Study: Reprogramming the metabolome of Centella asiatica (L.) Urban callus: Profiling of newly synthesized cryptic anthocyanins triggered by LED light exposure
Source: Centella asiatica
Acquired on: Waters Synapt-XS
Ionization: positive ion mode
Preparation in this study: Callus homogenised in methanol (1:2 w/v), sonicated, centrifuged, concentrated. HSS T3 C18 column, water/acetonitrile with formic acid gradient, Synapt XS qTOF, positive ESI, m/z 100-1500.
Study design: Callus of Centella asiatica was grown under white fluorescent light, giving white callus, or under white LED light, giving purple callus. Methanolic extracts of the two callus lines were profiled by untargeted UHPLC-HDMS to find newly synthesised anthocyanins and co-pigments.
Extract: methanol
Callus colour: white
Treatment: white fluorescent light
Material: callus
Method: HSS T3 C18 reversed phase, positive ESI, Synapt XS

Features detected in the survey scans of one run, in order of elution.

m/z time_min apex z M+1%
462.243 1.27 3.0e2 - -
259.119 1.29 2.6e2 - -
174.102 1.30 3.8e2 - -
211.571 1.30 2.3e2 - -
280.120 1.30 2.3e2 - -
176.137 1.30 2.6e2 - -
204.104 1.31 2.6e2 - -
404.206 1.31 2.4e2 - -
362.631 1.32 2.4e2 - -
176.134 1.32 2.7e2 - -
148.075 1.32 2.3e2 - -
224.149 1.32 8.0e2 - -
198.114 1.32 2.4e2 - -
404.221 1.33 2.5e2 - -
448.215 1.33 2.4e2 - -
533.203 1.34 2.3e2 - -
259.112 1.34 2.2e2 - -
527.210 1.35 2.6e2 - -
441.151 1.35 4.8e2 1 24
364.098 1.35 3.9e2 - -
221.080 1.35 2.7e2 - -
543.178 1.35 5.6e2 1 30
263.111 1.35 4.6e2 - -
289.078 1.35 4.2e2 - -
249.081 1.35 3.3e2 - -
197.066 1.37 7.6e2 - -
436.179 1.37 7.0e2 - -
154.064 1.37 6.4e2 - -
217.103 1.37 5.9e2 - -
245.099 1.37 5.8e2 - -
664.177 1.37 5.2e2 - -
224.157 1.37 5.1e2 - -
361.204 1.37 4.5e2 - -
188.121 1.37 3.9e2 - -
314.140 1.37 3.8e2 - -
280.163 1.37 3.8e2 - -
162.126 1.37 2.7e2 - -
159.096 1.37 2.5e2 - -
219.154 1.37 2.3e2 - -
289.132 1.37 2.3e2 - -
438.014 1.37 6.7e2 - -
222.080 1.37 4.9e2 - -
406.180 1.37 3.9e2 - -
216.108 1.37 3.8e2 - -
406.196 1.37 3.6e2 - -
247.154 1.37 3.0e2 - -
408.069 1.37 2.7e2 - -
275.161 1.37 6.9e2 - -
409.059 1.37 5.2e2 1 17
147.043 1.37 3.7e2 - -
599.110 1.37 3.6e2 - -
157.029 1.37 2.6e2 - -
417.193 1.37 2.6e2 - -
407.072 1.38 8.0e2 - -
259.117 1.38 3.5e2 - -
212.027 1.38 2.7e2 - -
244.152 1.39 5.4e2 - -
557.178 1.39 3.1e2 - -
286.121 1.39 2.8e2 - -
183.100 1.39 2.8e2 - -
287.076 1.39 2.8e2 - -
290.111 1.39 2.2e2 - -
181.068 1.40 2.4e2 - -
383.114 1.40 5.9e2 - -
174.096 1.40 4.5e2 - -
204.106 1.40 3.2e2 - -
460.244 1.40 2.6e2 - -
206.081 1.40 2.2e2 - -
220.102 1.42 3.4e2 - -
201.105 1.42 2.4e2 - -
330.092 1.42 3.0e2 - -
362.193 1.42 2.4e2 - -
252.130 1.43 5.0e2 - -
330.088 1.43 3.8e2 - -
613.228 1.43 2.4e2 - -
307.609 1.43 4.2e2 - -
242.087 1.43 4.1e2 - -
181.067 1.43 2.2e2 - -
307.146 1.44 3.1e2 - -
181.072 1.44 2.3e2 - -
230.178 1.44 2.2e2 - -
174.093 1.45 7.0e2 - -
263.185 1.45 3.6e2 - -
271.103 1.45 2.2e2 - -
460.243 1.45 2.7e2 - -
176.136 1.45 2.4e2 - -
341.224 1.45 4.3e2 - -
382.116 1.45 3.8e2 - -
246.167 1.45 3.8e2 - -
164.090 1.45 2.4e2 - -
383.119 1.46 3.0e2 - -
328.128 1.46 2.3e2 - -
204.153 1.46 4.2e2 - -
259.116 1.46 3.3e2 - -
156.092 1.47 2.3e2 - -
224.148 1.48 3.4e2 - -
256.153 1.48 3.1e2 - -
230.134 1.48 2.6e2 - -
382.122 1.48 2.6e2 - -
219.155 1.48 3.0e2 - -
286.117 1.48 2.2e2 - -
325.141 1.49 2.7e2 - -
214.090 1.50 5.6e2 - -
247.081 1.51 2.3e2 - -
231.110 1.51 3.7e2 - -
413.193 1.51 2.2e2 - -
241.178 1.52 3.3e2 - -
136.086 1.52 2.3e2 - -
147.057 1.53 3.1e2 - -
277.109 1.53 2.6e2 - -
216.118 1.54 4.0e2 - -
217.126 1.54 2.4e2 - -
215.158 1.54 2.4e2 - -
526.248 1.54 3.0e2 - -
224.149 1.54 2.9e2 - -
170.061 1.55 4.4e2 - -
369.163 1.55 3.5e2 1 33
526.257 1.55 2.4e2 - -
366.150 1.55 2.2e2 - -
354.320 1.55 2.2e2 - -
166.075 1.56 2.2e2 - -
308.122 1.56 5.8e2 - -
308.120 1.56 6.4e2 1 18
220.102 1.57 3.6e2 - -
287.077 1.57 2.3e2 - -
193.051 1.58 2.3e2 - -
190.089 1.59 4.2e2 - -
215.156 1.59 2.3e2 - -
226.150 1.59 3.7e2 - -
245.136 1.60 6.3e2 - -
230.179 1.60 3.1e2 - -
230.135 1.60 2.6e2 - -
188.108 1.61 3.0e2 - -
247.080 1.61 2.3e2 - -
220.103 1.61 6.2e2 - -
328.155 1.61 3.8e2 - -
160.112 1.62 4.0e2 - -
231.110 1.62 3.6e2 - -
174.092 1.63 5.6e2 - -
361.189 1.63 4.9e2 - -
472.192 1.63 2.5e2 - -
224.148 1.64 2.6e2 - -
219.156 1.64 2.4e2 - -
258.132 1.65 3.6e2 - -
332.163 1.67 2.7e2 - -
224.146 1.67 2.5e2 - -
239.087 1.68 2.2e2 - -
201.104 1.69 5.4e2 - -
247.151 1.69 2.5e2 - -
221.113 1.70 6.0e2 - -
242.178 1.70 2.2e2 - -
213.144 1.71 4.1e2 - -
208.083 1.71 3.5e2 - -
269.131 1.71 6.0e2 - -
181.070 1.71 3.4e2 - -
362.189 1.71 3.3e2 - -
247.149 1.71 2.4e2 - -
166.102 1.71 2.8e2 - -
183.099 1.71 2.7e2 - -
165.073 1.72 2.5e2 - -
308.118 1.72 3.2e2 - -
325.142 1.73 3.7e2 - -
236.145 1.73 2.5e2 - -
163.075 1.73 2.4e2 - -
228.097 1.74 4.7e2 - -
180.104 1.74 3.4e2 - -
295.112 1.74 2.6e2 - -
231.017 1.74 2.5e2 - -
230.137 1.74 2.5e2 - -
425.124 1.74 2.2e2 - -
209.120 1.74 4.0e2 - -
227.159 1.74 3.8e2 - -
220.106 1.74 2.9e2 - -
163.072 1.74 2.8e2 - -
441.202 1.74 2.5e2 - -
204.104 1.74 2.4e2 - -
441.192 1.74 2.3e2 - -
361.185 1.74 3.8e2 - -
324.161 1.74 3.2e2 - -
244.102 1.74 2.9e2 - -
332.155 1.75 3.7e2 - -
325.147 1.75 3.0e2 - -
183.096 1.75 2.8e2 - -
318.131 1.75 2.7e2 - -
304.178 1.75 3.3e2 - -
436.208 1.75 2.5e2 - -
470.147 1.76 2.2e2 1 41
183.093 1.77 2.8e2 - -
230.133 1.77 2.5e2 - -
259.117 1.78 5.0e2 - -
332.153 1.78 3.2e2 - -
232.103 1.78 3.8e2 - -
390.220 1.79 5.3e2 1 17
291.144 1.79 2.4e2 - -
340.228 1.79 6.6e2 1 25
363.210 1.79 6.1e2 1 23
186.093 1.79 2.5e2 - -
213.141 1.79 2.2e2 - -
188.074 1.79 4.6e2 - -
242.180 1.79 3.9e2 - -
